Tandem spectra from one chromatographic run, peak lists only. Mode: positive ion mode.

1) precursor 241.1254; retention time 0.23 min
very strong (50-100%) | 109.074
strong (20-50%) | 96.067; 126.100; 153.063; 170.089
medium (5-20%) | 95.059; 97.074; 110.077; 124.085; 135.053; 150.100; 168.111; 180.110; 241.125
weak (0-5%) | 107.059; 111.054; 125.069; 127.103; 171.092; 197.136; 212.099; 224.098

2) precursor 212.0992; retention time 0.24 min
very strong (50-100%) | 109.074
strong (20-50%) | 95.059; 96.067; 153.063
medium (5-20%) | 97.073; 107.058; 110.075; 124.085; 126.100; 135.052; 166.095; 168.109; 170.090; 212.099
weak (0-5%) | 68.050; 82.064; 83.060; 125.068; 128.053; 150.098; 154.068; 194.088

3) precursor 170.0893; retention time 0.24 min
very strong (50-100%) | 95.059; 96.067; 109.075
medium (5-20%) | 81.043; 97.073; 110.077; 124.084; 125.067; 126.099; 170.088
weak (0-5%) | 68.049; 83.060; 128.058; 135.053; 153.064; 168.112

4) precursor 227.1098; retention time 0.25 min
very strong (50-100%) | 110.069
strong (20-50%) | 114.064; 156.074
medium (5-20%) | 95.059; 111.072; 122.069; 164.079
weak (0-5%) | 83.059; 93.043; 146.068; 152.079; 157.076; 181.105; 210.081

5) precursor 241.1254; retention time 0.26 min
very strong (50-100%) | 109.074; 170.089
strong (20-50%) | 96.067; 124.085; 126.100; 153.063
medium (5-20%) | 95.059; 97.074; 110.077; 135.052; 150.100; 168.110; 180.110; 224.099; 241.126
weak (0-5%) | 107.059; 111.054; 125.069; 154.067; 171.092; 197.136; 212.099

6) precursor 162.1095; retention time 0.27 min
very strong (50-100%) | 102.090; 103.037; 162.109
strong (20-50%) | 85.028
medium (5-20%) | 58.066; 60.082; 138.963; 156.972
weak (0-5%) | 86.032; 103.095; 110.069; 120.952; 160.128

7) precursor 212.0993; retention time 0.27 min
very strong (50-100%) | 109.074
strong (20-50%) | 95.059; 96.067; 153.063
medium (5-20%) | 97.074; 107.058; 110.075; 124.084; 126.100; 135.052; 166.095; 168.110; 170.089; 212.099
weak (0-5%) | 68.050; 82.066; 83.060; 121.068; 125.069; 150.099; 154.064; 194.091

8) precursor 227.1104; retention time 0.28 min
very strong (50-100%) | 110.069; 114.064
strong (20-50%) | 156.074
medium (5-20%) | 95.059; 122.068; 142.083; 164.079
weak (0-5%) | 70.065; 83.060; 93.043; 111.055; 111.073; 115.065; 116.070; 118.083; 146.067; 152.078; 157.077; 181.105; 210.083

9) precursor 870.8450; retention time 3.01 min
very strong (50-100%) | 870.845
medium (5-20%) | 110.071; 227.066; 231.098; 249.107; 328.114; 346.125; 360.141; 457.157; 475.166; 515.210; 524.214; 604.212; 682.272; 682.772; 746.794; 747.294; 772.313; 797.320; 797.820; 861.836; 862.340

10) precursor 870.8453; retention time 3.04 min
very strong (50-100%) | 870.844
strong (20-50%) | 328.114; 457.156
medium (5-20%) | 110.072; 213.087; 227.067; 245.080; 259.094; 267.108; 346.125; 360.140; 475.167; 515.208; 524.213; 604.209; 605.223; 682.271; 682.772; 746.795; 747.302; 797.314; 861.836

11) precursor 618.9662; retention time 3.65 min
very strong (50-100%) | 540.005
strong (20-50%) | 475.994; 477.989; 558.015
medium (5-20%) | 269.937; 289.940; 331.953; 351.959; 393.970; 395.967; 413.975; 415.972; 455.987; 541.006
weak (0-5%) | 125.992; 129.101; 290.927; 291.938; 311.949; 329.959; 353.958; 457.982

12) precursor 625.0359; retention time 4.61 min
very strong (50-100%) | 622.029
medium (5-20%) | 540.005; 623.032
weak (0-5%) | 331.954; 393.970; 413.976; 415.971; 455.985; 475.993; 477.988; 541.008; 558.016

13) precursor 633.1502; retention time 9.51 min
very strong (50-100%) | 633.151
medium (5-20%) | 357.066
weak (0-5%) | 225.061

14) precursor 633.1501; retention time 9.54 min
very strong (50-100%) | 633.150
medium (5-20%) | 357.067
weak (0-5%) | 223.063; 225.046; 226.045; 285.009; 287.007; 299.085; 301.059; 355.068; 356.073; 358.066

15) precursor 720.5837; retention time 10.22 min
very strong (50-100%) | 184.072
medium (5-20%) | 185.075; 284.815; 720.589

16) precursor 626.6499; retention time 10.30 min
very strong (50-100%) | 623.032; 624.031
strong (20-50%) | 190.900
medium (5-20%) | 284.814; 477.988; 478.993; 541.007; 625.037

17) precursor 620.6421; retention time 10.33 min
very strong (50-100%) | 540.005
strong (20-50%) | 475.992; 477.989; 558.015
medium (5-20%) | 284.813; 289.943; 331.954; 351.963; 393.971; 413.977; 415.971; 455.985; 457.983; 541.005; 559.020
weak (0-5%) | 287.945; 290.923; 329.962; 353.948; 373.964; 391.971; 395.968

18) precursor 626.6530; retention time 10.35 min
very strong (50-100%) | 623.030
strong (20-50%) | 624.034
medium (5-20%) | 190.899; 456.996; 478.988; 541.002; 542.015; 622.032; 625.042

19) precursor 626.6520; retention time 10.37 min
very strong (50-100%) | 623.031; 624.035
strong (20-50%) | 190.901
medium (5-20%) | 191.907; 393.972; 478.991; 541.011; 542.016; 559.021; 622.022; 625.031

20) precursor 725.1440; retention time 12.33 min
very strong (50-100%) | 725.147
medium (5-20%) | 90.978; 158.962; 216.922; 226.951
weak (0-5%) | 709.480

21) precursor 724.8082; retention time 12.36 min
very strong (50-100%) | 724.811
medium (5-20%) | 158.964; 216.922; 226.949; 685.441; 709.804

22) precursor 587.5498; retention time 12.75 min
very strong (50-100%) | 587.549
medium (5-20%) | 135.004; 226.952
weak (0-5%) | 585.515

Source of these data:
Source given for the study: food metagenome
Mass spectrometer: maXis
Setting: solid material, frozen
Material: Turkey_NFS
Extract: ethanol-water (19:1)
Method: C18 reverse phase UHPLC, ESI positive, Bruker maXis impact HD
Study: GFOP - Food - Beverage - Data set 1
